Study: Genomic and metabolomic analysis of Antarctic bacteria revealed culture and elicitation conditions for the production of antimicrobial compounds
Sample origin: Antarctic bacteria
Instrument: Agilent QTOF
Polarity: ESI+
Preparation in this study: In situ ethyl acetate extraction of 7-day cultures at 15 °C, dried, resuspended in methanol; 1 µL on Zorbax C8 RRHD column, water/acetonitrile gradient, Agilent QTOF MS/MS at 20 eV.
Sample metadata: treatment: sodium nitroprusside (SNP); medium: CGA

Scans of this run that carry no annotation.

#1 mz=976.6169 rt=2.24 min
277.7217 1
846.5165 1
971.5021 1
976.6234 100

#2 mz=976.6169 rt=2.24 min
665.4295 1
904.5093 1
976.6210 100

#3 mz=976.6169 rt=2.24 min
126.0958 1
455.3247 1
486.3028 2
509.2945 2
675.4045 1
780.4762 1
863.5441 1
948.5964 1
948.6205 1
950.5675 1
970.2845 1
976.6233 100

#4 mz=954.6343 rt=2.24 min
86.0978 1
343.8646 1
433.2794 1
445.2930 1
468.3119 2
585.8078 2
592.4366 1
657.4437 2
658.4540 1
671.4449 1
693.4399 2
750.9854 1
770.5159 2
926.6447 1
935.1620 1
936.6667 1
950.5782 1
950.7488 1
954.6403 100

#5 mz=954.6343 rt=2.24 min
69.0691 6
86.0914 1
126.0918 1
143.1178 1
216.1288 1
227.1661 3
284.1898 2
285.1940 3
397.2754 1
425.2618 1
428.3408 3
430.2975 2
445.2866 1
457.2891 1
468.3141 2
469.0763 1
482.3780 1
513.3325 4
611.1135 1
657.4252 2
672.4363 1
731.3770 1
756.4625 1
798.5441 1
813.5541 1
841.5770 1
852.5135 2
885.6405 1
899.6885 1
926.6245 2
927.6493 2
936.6350 4
937.6694 1
948.5750 1
950.3223 1
954.6401 100

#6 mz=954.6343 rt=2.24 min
84.0804 86
86.0987 49
120.0847 34
126.0903 71
185.1261 100
245.1995 21
253.1879 28
284.1949 97
298.2147 22
346.2608 27
352.2507 30
355.2416 25
374.2408 33
383.2953 29
384.2193 25
397.2783 48
411.2943 23
425.2799 23
445.2756 22
468.3179 45
502.2891 28
544.3619 37
546.3497 31
558.3555 36
559.3720 28
657.4188 29
657.4482 25
658.4453 27
671.4706 23
728.4612 49
728.5005 22
729.4724 36
841.5444 49
842.5496 64
926.6280 26
954.6332 85

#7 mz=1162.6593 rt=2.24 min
204.9765 1
1112.4026 1
1162.6631 100

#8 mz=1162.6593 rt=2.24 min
67.9291 2
470.8303 1
622.2937 1
648.3644 1
854.2615 2
1091.4768 1
1156.3157 1
1156.9154 1
1157.3040 1
1157.5896 1
1162.6652 100

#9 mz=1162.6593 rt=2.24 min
292.0016 2
368.4559 1
504.1578 2
559.3639 1
621.4197 1
646.3187 1
653.4388 1
856.8704 1
861.4792 1
882.0728 1
949.6335 2
964.6493 1
996.5138 1
1134.6542 2
1158.3036 1
1162.6652 100

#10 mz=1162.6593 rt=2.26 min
808.9771 1
1134.6355 1
1162.6688 100

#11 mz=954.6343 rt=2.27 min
257.2985 2
324.2629 4
397.2931 5
411.2924 5
536.3793 2
657.4153 2
671.4269 3
770.4948 6
812.8468 7
841.5346 1
843.6694 2
851.5546 2
911.6141 7
918.4212 2
936.5792 2
954.6370 100

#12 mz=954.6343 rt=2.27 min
185.1219 2
212.0881 2
253.3035 2
352.2635 3
365.2663 4
366.2884 2
383.2375 3
397.2923 5
440.3300 2
445.2790 1
468.3120 2
470.2825 1
530.3505 2
626.0338 1
649.4882 2
650.4529 2
680.2993 2
683.4491 1
705.3177 1
727.5577 3
728.4885 1
771.4880 4
789.4924 1
841.5406 7
880.6371 3
893.5920 3
912.6110 3
914.8622 1
926.6689 1
927.6377 2
936.6113 4
937.6271 3
938.3896 1
948.5857 1
952.6155 2
954.6403 100

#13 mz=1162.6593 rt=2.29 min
754.5519 1
1162.6661 100

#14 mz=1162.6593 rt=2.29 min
99.1034 1
948.6003 1
1134.6938 1
1162.6637 100

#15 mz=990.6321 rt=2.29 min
124.0003 1
299.2302 1
392.0243 1
482.3188 1
921.0377 1
937.6055 1
950.4288 1
981.0084 1
990.6379 100

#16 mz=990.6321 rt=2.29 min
150.9012 1
666.4272 1
814.4509 1
833.5569 1
933.5550 1
934.5872 1
955.5284 1
985.4003 1
986.4766 1
989.1171 1
990.6382 100

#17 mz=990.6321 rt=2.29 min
248.1458 1
254.8268 1
320.1898 1
417.2844 1
552.3430 1
553.3659 1
590.4013 1
665.4636 1
692.4379 1
849.5673 1
877.5219 1
933.5765 1
934.5939 1
963.5989 1
971.8679 1
990.6355 100

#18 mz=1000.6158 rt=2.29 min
490.2863 3
612.1657 19
665.8582 5
955.5738 9
957.3046 2
957.5908 7
959.5533 3
994.9526 2
997.4190 5
1000.6118 100

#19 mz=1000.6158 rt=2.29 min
871.5128 1
890.5577 9
957.5878 8
983.6525 10
1000.6129 100

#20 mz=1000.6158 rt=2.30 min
63.0110 5
164.1058 19
286.1176 20
365.0119 6
406.0863 9
477.3169 10
515.2336 19
518.3228 8
552.3142 5
575.3492 15
603.0616 11
690.3911 14
728.4907 4
762.4708 7
762.6907 10
860.4753 4
901.5573 6
946.3602 8
950.6411 4
952.9240 6
956.6005 19
965.4746 10
976.6477 8
984.5682 5
996.6196 11
998.3516 8
1000.6179 100

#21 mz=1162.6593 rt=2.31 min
64.9721 1
183.0937 1
235.0339 2
820.4691 1
831.1636 1
897.1550 1
948.6748 2
955.5710 2
1062.6917 1
1156.7737 1
1162.6628 100

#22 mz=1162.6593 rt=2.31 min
574.3717 1
948.6175 1
1143.3240 1
1155.6449 1
1162.6630 100

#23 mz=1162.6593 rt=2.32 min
464.2132 2
602.4003 1
638.2924 1
722.6824 1
761.4346 1
828.5659 3
879.6211 3
901.6692 1
933.5948 1
942.8589 1
948.6187 3
950.6309 1
988.6152 1
1071.6289 2
1071.7078 1
1100.6451 1
1109.7141 3
1121.6573 1
1135.6786 2
1148.1121 1
1157.0527 1
1157.1265 1
1160.0336 1
1162.6630 100

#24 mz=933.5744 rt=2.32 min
679.4070 1
731.8259 1
933.5806 100

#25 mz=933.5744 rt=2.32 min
181.1017 1
572.9058 1
621.4242 1
665.4207 1
933.5806 100

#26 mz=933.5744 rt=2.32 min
531.4583 1
562.3932 1
609.3641 1
691.3932 1
696.5990 1
905.5910 1
933.5820 100

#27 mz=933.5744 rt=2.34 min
342.3914 5
348.0901 8
406.0459 7
772.9186 7
858.2061 8
928.6490 7
928.7430 4
929.7136 5
929.7575 1
930.5153 3
933.5723 100

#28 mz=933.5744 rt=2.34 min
179.1239 6
609.2697 11
792.5211 11
881.2316 2
928.1749 2
933.5764 100

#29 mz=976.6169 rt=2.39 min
302.1985 1
835.5383 1
932.5821 1
976.6221 100

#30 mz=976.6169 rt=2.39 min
575.3804 1
583.3558 1
623.3869 1
763.4754 1
791.5137 1
801.5555 1
863.5516 1
876.5170 1
889.5659 1
905.5743 1
917.5660 1
918.5799 1
919.5987 1
932.5909 1
933.3950 1
933.6060 1
948.6258 2
949.6339 1
956.5130 1
960.5934 2
961.5625 1
976.6223 100

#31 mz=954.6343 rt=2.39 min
86.0981 1
117.0878 1
143.1177 1
157.1367 2
233.1595 3
298.2090 1
374.2400 1
383.2906 2
432.2567 1
445.2800 1
468.3048 1
483.2915 1
499.3397 1
500.3296 1
554.3138 1
570.3563 1
623.3176 1
671.4261 1
710.4164 1
724.3887 1
752.5198 1
770.4965 1
775.5436 1
784.5524 1
882.6165 1
938.6438 1
950.7789 1
954.6393 100

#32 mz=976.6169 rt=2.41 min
147.0728 1
903.5433 1
904.5892 1
920.3336 4
922.3020 4
945.4688 1
948.6727 2
970.2393 1
974.6102 2
976.6206 100

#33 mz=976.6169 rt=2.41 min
405.2766 8
462.3003 5
709.9056 1
835.5426 5
972.6313 1
973.1855 1
976.6205 100

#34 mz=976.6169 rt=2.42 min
167.1161 4
206.1217 6
208.1144 1
242.2816 7
320.1964 3
340.2580 1
364.4382 2
483.1553 4
525.2590 1
552.3445 3
644.4487 3
657.1135 4
665.4202 1
744.4525 1
749.4240 5
791.4764 1
792.5768 6
835.5292 4
863.5183 2
865.5924 1
890.5474 1
905.5402 6
918.4284 2
920.5888 2
933.5770 2
946.5978 3
959.5981 4
971.8586 2
976.6190 100

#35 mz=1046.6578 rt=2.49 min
609.3962 1
710.2112 1
1030.3864 1
1044.0698 1
1046.6642 100

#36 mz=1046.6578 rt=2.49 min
686.2374 1
789.2897 1
805.5002 1
905.5808 1
1017.1631 1
1046.6627 100

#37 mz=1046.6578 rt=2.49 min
523.2402 1
556.3727 1
611.3804 1
819.4625 1
902.7498 1
905.5740 1
926.5533 1
961.5587 1
988.6506 1
1002.6469 1
1018.6625 1
1019.6843 1
1021.6890 1
1031.6606 1
1042.3945 1
1046.6635 100

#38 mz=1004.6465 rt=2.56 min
219.1301 1
242.2982 16
496.3905 5
654.9202 6
692.4280 2
815.3345 1
891.6411 8
917.6393 2
935.4050 5
949.4438 4
959.0817 3
976.6453 2
990.1299 4
1004.6556 100

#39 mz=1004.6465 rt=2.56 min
86.1085 5
242.2987 8
243.2910 7
303.1893 5
549.3447 4
650.1332 4
665.4818 2
666.4429 4
699.5345 10
846.5901 3
862.5607 3
873.5419 5
875.5460 7
889.5525 7
917.6019 8
918.5766 9
920.4173 3
923.5617 4
960.5925 8
977.6642 6
998.0520 4
1004.6433 100

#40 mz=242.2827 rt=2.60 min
57.0621 100
58.0654 7
71.0776 39
85.0939 18
127.1409 7
